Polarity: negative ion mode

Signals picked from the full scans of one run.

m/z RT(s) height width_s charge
570.743 51 1.5e2 2 -
535.758 51 1.3e2 2 -
259.029 51 1.2e2 7 -
555.703 51 9.0e1 2 -
472.758 51 8.9e1 2 -
876.579 51 8.7e1 4 -
165.044 51 8.0e1 5 -
610.691 51 7.5e1 2 -
128.038 52 7.6e1 4 -
603.007 52 1.4e2 5 -
259.025 53 9.2e1 8 -
107.996 53 7.6e1 4 -
126.910 55 7.7e1 6 -
700.986 55 7.2e1 5 -
565.052 55 5.7e2 14 1
606.078 55 2.0e2 4 -
316.748 55 1.9e2 7 -
262.062 56 2.8e2 3 -
710.950 56 2.1e2 6 -
397.990 56 1.4e2 2 -
363.014 56 8.1e1 3 -
640.995 56 7.3e1 4 -
404.107 56 8.5e2 2 -
575.019 56 5.6e2 3 1
379.088 56 2.4e2 3 -
441.093 56 2.3e2 4 -
232.896 56 1.8e2 10 -
740.108 56 1.2e2 2 -
673.002 56 1.0e2 3 -
341.111 57 1.0e3 3 -
601.141 57 9.8e2 3 -
424.031 57 7.0e2 2 -
423.037 57 6.3e2 2 -
440.097 57 6.0e2 2 -
566.160 57 5.8e2 3 1
377.090 57 5.5e2 2 -
1161.276 57 5.1e2 2 -
917.140 57 5.0e2 2 1
819.156 57 3.0e2 3 1
1004.224 57 2.5e2 2 -
1259.261 57 2.3e2 2 -
209.070 57 2.2e2 3 -
517.149 57 2.1e2 3 1
1297.215 57 2.1e2 2 1
242.081 57 2.1e2 3 -
643.179 57 1.9e2 3 -
760.086 57 1.7e2 3 -
900.089 57 1.7e2 4 -
653.076 57 1.7e2 2 -
522.985 57 1.5e2 2 -
176.033 57 1.4e2 3 -
882.168 57 1.3e2 2 -
323.037 57 9.4e1 4 -
175.025 57 1.2e3 4 -
115.005 57 4.7e2 5 1
540.055 57 3.3e2 3 -
557.960 57 3.3e2 3 1
337.083 57 2.5e2 2 -
503.169 57 1.6e2 3 -
179.059 57 1.5e2 3 -
275.981 57 1.0e2 2 -
763.208 57 9.5e1 3 -
638.029 58 8.1e1 3 -
789.016 58 7.1e1 4 -
133.017 59 1.5e2 9 -
143.002 64 7.3e1 20 -
503.169 70 7.4e1 6 -
344.038 70 1.0e2 10 -
493.960 74 1.1e2 23 -
572.022 75 1.1e2 5 -
565.055 78 9.4e1 5 -
424.033 79 4.7e2 3 -
423.039 79 4.1e2 3 -
819.021 79 2.4e2 4 -
821.021 79 9.6e1 2 -
362.037 81 9.2e1 5 -
337.084 81 7.6e1 4 -
1152.021 82 9.6e1 8 -
757.023 83 5.2e2 9 1
769.978 83 2.3e2 8 -
274.999 83 7.4e1 3 -
361.044 84 1.9e2 13 -
358.604 84 1.5e2 7 -
758.020 84 1.5e2 3 -
1421.167 85 8.1e1 5 -
759.011 85 1.0e2 8 -
358.006 86 3.3e3 14 -
718.038 86 2.1e2 10 -
362.039 86 9.6e1 6 -
690.037 86 8.2e1 5 -
1024.157 86 9.2e2 9 1
362.030 86 9.3e1 7 -
344.038 87 1.0e2 8 -
816.000 87 8.4e1 9 1
272.093 87 1.8e2 9 -
457.970 87 9.9e1 11 -
703.073 88 3.2e2 8 1
665.117 88 2.0e2 7 -
254.082 88 1.2e2 6 1
1028.138 88 8.2e1 8 -
306.080 88 6.2e2 7 -
456.957 88 1.3e2 7 -
307.089 88 9.8e1 5 -
666.090 89 1.8e2 6 1
143.050 89 7.6e1 7 -
540.060 92 2.8e2 5 1
1021.139 92 1.9e2 5 -
1021.149 92 1.7e2 7 -
362.035 93 8.3e1 5 -
757.022 96 6.0e2 17 -
274.997 96 1.3e2 6 -
756.026 97 5.0e2 26 -
456.954 97 1.4e2 12 -
741.032 98 3.0e2 11 -
758.025 98 1.6e2 12 -
755.023 99 1.8e3 16 -
359.233 99 1.1e2 11 -
740.056 99 8.2e1 13 -
769.980 100 8.8e2 11 1
361.051 100 2.4e2 13 -
116.021 100 1.3e2 9 -
1114.075 100 8.8e1 3 -
437.992 100 4.3e2 9 1
1129.023 100 3.3e2 9 -
357.995 101 3.1e3 11 -
1130.029 101 5.7e2 10 1
717.068 101 4.0e2 10 1
739.052 101 2.9e2 13 -
248.855 101 1.0e2 5 -
637.120 101 9.7e1 5 1
1100.067 101 7.7e1 10 -
868.957 101 7.6e1 5 -
290.991 101 7.0e1 12 -
195.037 101 6.8e1 12 -
359.029 101 2.0e3 25 -
360.025 101 1.8e3 26 -
358.480 101 1.6e3 10 -
358.607 101 1.3e3 9 -
358.316 101 7.4e2 11 -
690.023 101 2.7e2 11 1
259.018 101 2.5e2 12 -
362.041 101 1.3e2 12 -
759.018 101 1.1e2 15 -
742.036 101 9.9e1 11 -
359.779 101 7.9e1 12 -
867.947 101 7.7e1 10 -
241.010 101 6.8e1 10 -
274.995 102 1.7e2 10 -
526.958 102 1.3e2 7 -
161.990 102 1.9e2 12 -
1134.038 102 1.4e2 3 1
767.987 103 7.2e1 6 -
456.950 105 1.2e2 5 -
330.127 110 8.8e1 3 -
763.224 112 3.2e2 3 1
611.151 113 5.3e2 4 1
631.180 114 8.1e1 3 -
344.044 114 7.9e1 3 -
513.153 114 2.4e2 5 1
645.197 118 1.7e2 5 1
515.168 118 1.4e2 3 -
763.223 119 3.1e2 4 1
647.213 121 1.7e2 4 -
685.187 123 1.1e2 3 1
645.194 126 1.5e2 4 1
340.133 131 1.1e2 2 -
580.157 135 1.1e2 4 -
362.040 136 1.3e2 5 -
372.041 138 1.9e3 3 -
373.053 138 4.4e2 4 -
374.049 138 3.6e2 4 1
325.112 138 6.6e1 3 -
536.119 139 4.7e2 3 1
464.080 144 1.8e2 3 -
481.064 144 2.3e2 3 1
163.043 144 1.3e2 4 -
224.058 145 6.0e2 2 -
502.040 145 1.2e2 3 -
208.064 146 1.7e2 3 -
341.096 147 6.2e2 3 1
303.078 148 2.0e2 3 -
408.032 155 2.5e3 4 -
407.041 155 2.4e3 4 -
865.989 155 6.1e2 3 1
813.079 155 4.8e2 3 1
485.995 155 4.3e2 2 -
1274.046 155 3.3e2 2 1
409.050 155 3.3e2 3 -
837.047 155 2.4e2 3 1
835.060 155 2.3e2 3 -
851.037 155 2.2e2 2 1
487.991 155 1.0e2 3 -
248.850 155 8.1e1 3 -
406.515 155 1.4e3 3 -
406.647 155 1.1e3 3 -
422.035 155 6.6e2 5 1
463.058 155 2.8e2 4 -
1273.040 155 2.2e2 3 -
479.052 155 1.2e2 4 -
259.020 155 1.2e2 3 -
